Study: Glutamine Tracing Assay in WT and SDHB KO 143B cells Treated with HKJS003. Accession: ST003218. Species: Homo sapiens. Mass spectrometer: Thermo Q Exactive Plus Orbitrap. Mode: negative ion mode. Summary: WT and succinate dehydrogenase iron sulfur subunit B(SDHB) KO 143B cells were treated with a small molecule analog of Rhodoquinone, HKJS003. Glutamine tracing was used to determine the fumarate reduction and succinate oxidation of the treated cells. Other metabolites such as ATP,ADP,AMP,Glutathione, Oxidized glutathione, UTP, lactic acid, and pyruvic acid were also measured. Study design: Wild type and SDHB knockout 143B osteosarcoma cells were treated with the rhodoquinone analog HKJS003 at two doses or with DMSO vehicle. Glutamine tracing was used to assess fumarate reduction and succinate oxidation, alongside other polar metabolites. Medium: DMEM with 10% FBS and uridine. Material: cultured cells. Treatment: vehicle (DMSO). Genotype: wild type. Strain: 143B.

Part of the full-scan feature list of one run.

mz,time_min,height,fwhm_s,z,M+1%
430.098,10.25,9.6e4,12,-,-
643.292,10.25,7.3e4,12,1,30
337.000,10.25,7.1e4,10,-,-
285.073,10.27,2.6e5,10,1,12
401.061,10.27,2.2e5,10,1,10
629.276,10.27,1.1e5,12,1,37
563.114,10.27,1.0e5,9,1,22
309.098,10.27,6.2e4,9,-,-
403.009,10.28,2.5e5,12,1,19
615.260,10.30,1.2e5,13,-,-
431.095,10.30,7.4e4,14,-,-
129.030,10.30,7.0e4,33,-,-
197.083,10.30,6.9e4,16,-,-
308.101,10.30,6.4e4,12,-,-
117.020,10.32,2.1e5,17,-,-
107.037,10.32,1.2e5,6,-,-
185.046,10.32,8.1e4,17,-,-
169.123,10.32,6.8e4,16,-,-
286.119,10.33,1.5e5,10,-,-
284.911,10.35,3.6e5,20,-,-
94.003,10.35,2.5e5,10,-,-
287.116,10.35,1.2e5,10,-,-
158.071,10.35,1.1e5,35,-,-
352.850,10.35,8.7e4,43,-,-
153.030,10.35,7.9e4,54,-,-
281.103,10.35,7.2e4,10,-,-
201.089,10.35,6.4e4,6,-,-
275.089,10.35,6.1e4,10,-,-
147.030,10.37,1.3e5,22,-,-
76.003,10.37,1.2e5,16,-,-
136.961,10.37,8.6e4,42,-,-
143.035,10.37,8.2e4,23,-,-
132.040,10.37,7.2e4,28,-,-
108.032,10.37,6.6e4,7,-,-
212.058,10.37,6.3e4,7,-,-
136.039,10.37,6.1e4,20,-,-
146.054,10.39,1.3e5,32,-,-
155.045,10.39,1.1e5,22,-,-
79.029,10.39,8.3e4,20,-,-
84.019,10.39,8.1e4,7,-,-
90.932,10.39,8.0e4,26,-,-
252.924,10.39,8.0e4,38,-,-
218.104,10.39,7.9e4,17,-,-
211.134,10.39,6.4e4,32,-,-
227.105,10.39,6.0e4,20,-,-
150.001,10.39,5.6e4,12,-,-
252.101,10.39,5.4e4,64,-,-
161.913,10.39,5.2e4,6,-,-
388.994,10.42,1.3e5,10,1,15
136.891,10.42,1.2e5,223,-,-
140.071,10.42,6.2e4,38,-,-
217.854,10.42,6.1e4,29,-,-
80.010,10.42,5.6e4,33,-,-
183.138,10.42,5.3e4,6,-,-
271.058,10.42,2.0e5,10,1,13
174.946,10.44,4.1e5,77,-,-
216.853,10.44,2.3e5,49,-,-
234.914,10.44,7.6e4,37,-,-
129.032,10.44,6.9e4,20,-,-
93.000,10.44,6.1e4,6,-,-
196.928,10.44,5.3e4,10,-,-
168.980,10.47,1.7e5,14,-,-
294.832,10.47,1.3e5,35,-,-
146.045,10.47,1.2e5,10,-,-
273.884,10.47,1.2e5,30,-,-
336.888,10.47,8.7e4,41,-,-
176.941,10.47,5.8e4,20,-,-
125.023,10.47,5.6e4,14,-,-
117.020,10.49,2.1e5,9,-,-
136.949,10.49,1.2e5,61,-,-
107.037,10.49,1.0e5,16,-,-
162.030,10.49,9.1e4,20,-,-
219.088,10.49,9.0e4,17,-,-
170.046,10.49,8.7e4,13,-,-
182.046,10.49,7.4e4,9,-,-
238.910,10.49,7.2e4,26,-,-
174.041,10.49,7.1e4,7,-,-
172.070,10.49,7.0e4,6,-,-
217.073,10.49,6.7e4,7,-,-
269.116,10.49,6.5e4,42,-,-
220.900,10.49,6.3e4,25,-,-
212.057,10.49,6.2e4,9,-,-
115.029,10.49,6.2e4,13,-,-
251.105,10.49,6.0e4,52,-,-
231.100,10.49,5.8e4,6,-,-
158.943,10.51,1.0e5,29,-,-
96.044,10.51,6.1e4,33,-,-
112.003,10.51,5.2e4,9,-,-
192.911,10.54,1.7e5,41,-,-
178.902,10.54,7.0e4,45,-,-
295.831,10.54,5.2e4,19,-,-
350.861,10.56,9.1e4,27,-,-
126.019,10.56,7.5e4,67,-,-
136.039,10.56,6.1e4,16,-,-
224.916,10.59,5.6e4,9,-,-
196.903,10.61,1.3e5,39,-,-
186.157,10.61,5.9e4,48,-,-
236.023,10.64,1.8e5,10,-,-
118.950,10.64,1.5e5,46,-,-
156.066,10.64,5.5e4,9,-,-
